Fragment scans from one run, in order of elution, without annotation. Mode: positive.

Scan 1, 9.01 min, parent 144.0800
127.063/100.0
126.076/10.6
117.138/7.6
112.069/36.9
111.108/3.5
102.042/3.1
101.034/6.4
99.114/31.0
85.116/3.7
84.103/10.3

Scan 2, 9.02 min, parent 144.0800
127.063/100.0
126.094/11.8
116.097/8.3
113.092/3.7
112.085/34.1
111.119/3.2
102.053/4.5
101.095/6.2
99.104/30.5
88.100/7.3
84.081/14.8

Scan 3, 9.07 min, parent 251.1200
237.017/3.7
233.138/13.5
222.993/100.0
218.951/24.9
208.949/4.7
207.060/4.2
204.938/9.1
191.028/4.6

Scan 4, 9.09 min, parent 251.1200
233.141/11.0
223.010/100.0
218.994/23.0
209.145/3.7
207.144/4.3
204.991/11.5
191.019/6.8

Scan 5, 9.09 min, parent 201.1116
186.066/3.0
183.079/100.0
173.099/4.0
170.889/3.2
168.979/8.3
157.004/3.4
155.038/7.1
147.041/6.4
129.083/84.7
111.057/23.9
101.066/4.4

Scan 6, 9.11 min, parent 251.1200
237.094/3.5
233.064/13.2
222.987/100.0
218.967/21.1
208.983/3.4
207.037/5.2
204.944/8.1
190.941/5.1

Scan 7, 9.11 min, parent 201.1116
183.085/100.0
173.088/5.7
170.995/3.6
169.000/8.3
157.003/3.3
155.020/6.1
147.074/6.8
129.068/95.0
111.088/28.3
101.120/3.5

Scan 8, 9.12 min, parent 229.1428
211.147/100.0
197.034/11.6
193.136/11.6
183.025/3.7
147.035/45.7
141.104/4.4
129.102/36.9
111.082/6.9

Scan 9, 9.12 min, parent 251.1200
233.105/13.7
223.027/100.0
219.003/21.0
209.064/4.3
207.015/5.0
204.978/8.4
190.966/5.2

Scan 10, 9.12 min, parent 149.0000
131.015/5.6
121.009/100.0
117.012/26.7
107.083/10.2

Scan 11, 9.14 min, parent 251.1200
233.136/13.5
222.987/100.0
219.022/21.8
209.084/4.3
207.089/5.7
205.057/9.0
191.085/5.5

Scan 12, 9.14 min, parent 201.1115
186.150/3.1
183.095/100.0
173.158/4.1
171.031/3.6
169.000/7.2
155.038/4.7
147.041/6.2
129.046/86.2
111.088/26.4
101.063/3.3

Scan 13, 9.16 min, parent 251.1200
236.898/3.1
233.148/11.4
222.997/100.0
218.998/17.5
209.093/3.3
207.005/5.3
204.976/7.8
190.975/4.9

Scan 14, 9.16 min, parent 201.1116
183.099/100.0
173.128/4.5
171.077/3.4
169.120/9.2
157.030/3.1
155.115/5.6
147.068/5.8
129.090/91.6
111.083/29.1
101.054/3.1

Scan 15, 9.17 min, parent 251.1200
233.080/10.1
223.032/100.0
218.989/21.2
209.092/3.2
207.094/5.1
205.053/7.4
190.991/5.1

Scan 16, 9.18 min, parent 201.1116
183.073/100.0
173.120/4.9
171.037/4.7
169.040/8.7
155.126/5.5
147.140/6.2
129.077/79.8
111.066/26.3
101.140/3.6

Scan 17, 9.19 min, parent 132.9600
115.077/3.7
105.077/12.4
101.008/46.5
90.086/4.2
88.940/100.0
88.106/3.8
87.072/11.0
86.108/7.9

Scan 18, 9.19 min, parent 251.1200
233.121/11.3
223.022/100.0
218.987/17.3
209.105/4.5
206.889/5.1
205.057/7.8
190.867/5.3

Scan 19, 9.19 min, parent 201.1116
183.073/100.0
173.077/4.1
170.868/6.4
168.989/8.1
157.005/3.3
155.100/5.5
147.040/7.1
129.057/87.2
111.069/23.9

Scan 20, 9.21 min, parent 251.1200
233.093/11.7
223.012/100.0
219.000/19.2
206.984/4.3
204.986/7.4
191.098/4.4

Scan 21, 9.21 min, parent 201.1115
183.084/100.0
173.119/4.1
171.014/5.5
169.069/6.7
157.022/4.9
155.111/5.6
147.064/7.1
129.075/86.0
111.097/26.7
101.085/3.3

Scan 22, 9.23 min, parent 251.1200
233.073/10.8
222.995/100.0
218.947/19.7
209.039/3.8
207.027/4.8
205.081/7.8
191.099/5.5

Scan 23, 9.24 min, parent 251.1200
233.063/11.8
223.025/100.0
218.981/18.2
208.977/4.0
207.015/4.6
204.950/9.8
191.066/3.7

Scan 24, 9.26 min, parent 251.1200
233.074/14.1
222.999/100.0
219.030/16.9
209.041/4.5
207.014/5.7
204.983/13.5
191.013/5.9
147.146/5.7

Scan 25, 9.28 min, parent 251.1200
233.119/11.6
223.010/100.0
219.028/20.2
209.038/3.4
206.988/4.4
205.001/13.9
190.999/4.9
147.048/4.9

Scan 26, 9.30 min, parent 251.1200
233.060/12.3
222.996/100.0
218.981/19.0
208.982/4.0
207.004/6.1
204.999/14.6
190.986/3.7
147.047/5.7

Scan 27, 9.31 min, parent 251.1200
233.156/11.6
223.002/100.0
218.999/17.9
209.025/4.1
207.017/5.2
204.967/12.8
190.969/3.5
147.054/4.2

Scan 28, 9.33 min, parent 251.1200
233.146/11.4
223.031/100.0
219.010/20.3
207.057/5.8
205.041/11.8
191.017/4.7
147.103/3.4

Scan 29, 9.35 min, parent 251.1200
233.105/8.7
222.981/100.0
218.993/17.1
209.103/3.8
207.037/6.1
204.998/11.8
191.031/4.2
147.080/3.6

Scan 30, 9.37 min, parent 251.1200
233.147/9.2
223.007/100.0
218.991/19.1
209.037/3.7
207.040/9.2
204.995/11.7
191.001/4.5

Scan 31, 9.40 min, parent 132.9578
105.027/16.4
101.017/54.0
88.942/100.0
88.038/6.4
87.033/11.8

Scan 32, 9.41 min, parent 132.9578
115.132/3.9
105.093/15.3
101.055/54.6
90.064/4.4
89.034/100.0
88.089/6.1

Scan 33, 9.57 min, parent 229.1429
211.128/100.0
200.940/4.2
197.045/7.1
193.104/12.8
181.103/14.0
147.086/42.3
129.104/43.1
111.082/7.7

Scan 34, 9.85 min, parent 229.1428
211.135/100.0
201.180/3.6
197.068/8.0
193.117/14.1
147.067/41.6
129.101/38.0
111.139/7.7

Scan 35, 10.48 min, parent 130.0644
113.083/10.2
101.120/3.1
99.056/3.2
98.104/10.8
88.115/13.7
87.035/28.6
86.116/10.4
85.078/4.4
84.070/100.0
74.067/17.8
70.086/3.6
56.052/4.3

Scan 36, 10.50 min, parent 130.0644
102.123/30.6
99.118/5.9
98.102/13.5
97.105/4.4
88.089/17.1
87.045/21.2
86.075/13.7
85.069/7.2
84.076/100.0

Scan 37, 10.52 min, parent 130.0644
103.072/3.3
102.107/29.4
99.100/6.3
98.088/8.6
87.008/23.0
84.116/100.0

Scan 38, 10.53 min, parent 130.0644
113.151/17.7
112.085/11.1
91.094/3.3
87.068/20.7
85.026/9.9
84.084/100.0
74.057/19.6

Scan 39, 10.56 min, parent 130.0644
112.098/13.5
103.110/4.5
102.125/46.2
99.119/9.3
86.975/30.1
86.036/19.6
84.061/100.0
74.086/19.4
70.088/4.1

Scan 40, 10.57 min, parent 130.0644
113.107/48.7
103.129/7.3
100.115/8.6
97.077/3.7
87.105/100.0
86.105/45.4
60.086/3.4

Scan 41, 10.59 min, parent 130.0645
113.116/16.9
112.110/24.6
102.134/32.2
101.109/5.5
99.127/3.3
98.112/8.9
88.114/20.6
87.041/35.5
86.054/8.6
85.029/9.3
84.087/100.0
74.049/7.4

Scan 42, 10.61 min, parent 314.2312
255.235/100.0
153.148/19.7

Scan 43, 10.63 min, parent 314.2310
255.796/3.4
255.190/100.0
153.147/21.1
135.147/13.3

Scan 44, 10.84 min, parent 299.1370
285.195/3.4
284.213/29.4
282.227/16.4
281.242/10.6
272.210/13.5
271.224/100.0
257.228/19.8
256.217/7.0
255.242/18.1
254.184/17.4
253.219/6.7
240.186/21.8
239.188/19.6
238.196/7.5
227.173/5.2
226.147/12.9
225.150/6.9
212.164/8.4
211.168/5.5
198.098/7.4

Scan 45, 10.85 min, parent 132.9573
119.096/3.2
105.106/100.0
101.030/53.0
88.953/79.9
88.013/5.9
87.040/7.7

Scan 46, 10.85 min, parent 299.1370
285.210/4.3
284.193/27.3
282.193/15.3
281.247/12.5
272.216/12.2
271.216/100.0
269.210/3.2
257.195/18.7
256.191/7.1
255.221/17.0
254.208/14.8
253.228/6.3
240.196/25.9
239.185/19.0
238.189/7.8
227.155/6.9
226.155/13.2
225.176/7.6
212.178/7.0
211.197/5.5
198.130/7.0

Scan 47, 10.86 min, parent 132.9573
105.049/100.0
101.003/55.3
93.104/3.3
91.089/5.6
88.955/77.5
88.059/5.6
87.077/6.6

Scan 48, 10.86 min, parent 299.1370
285.278/4.0
284.220/28.6
282.241/16.0
281.228/11.6
272.263/14.9
271.251/100.0
269.237/5.4
257.223/19.4
256.225/7.6
255.203/17.0
254.223/17.3
253.199/5.8
241.191/3.7
240.196/23.5
239.185/17.7
238.187/6.5
227.183/7.4
226.162/12.3
225.168/7.0
212.188/7.2
211.131/5.8
198.156/6.0

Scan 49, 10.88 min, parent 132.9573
101.055/77.6
93.098/4.7
90.059/5.2
89.018/100.0
88.120/8.0

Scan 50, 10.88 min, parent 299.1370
284.238/28.5
282.224/16.1
281.276/13.1
272.254/11.9
271.262/100.0
269.268/4.9
257.238/16.4
256.225/8.2
255.259/19.9
254.234/15.4
253.229/6.1
240.225/21.7
239.211/17.3
238.222/7.2
227.216/6.1
226.204/10.7
225.164/6.7
212.191/6.6
211.188/5.5
198.182/6.2

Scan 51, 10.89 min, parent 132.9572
115.115/3.2
105.078/100.0
101.046/66.3
89.001/79.1

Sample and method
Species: Homo sapiens
MS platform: LTQ Orbitrap Velos (Thermo Scientific)
Study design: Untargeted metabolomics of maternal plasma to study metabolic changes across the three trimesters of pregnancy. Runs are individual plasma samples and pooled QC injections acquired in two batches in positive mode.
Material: maternal plasma
Title: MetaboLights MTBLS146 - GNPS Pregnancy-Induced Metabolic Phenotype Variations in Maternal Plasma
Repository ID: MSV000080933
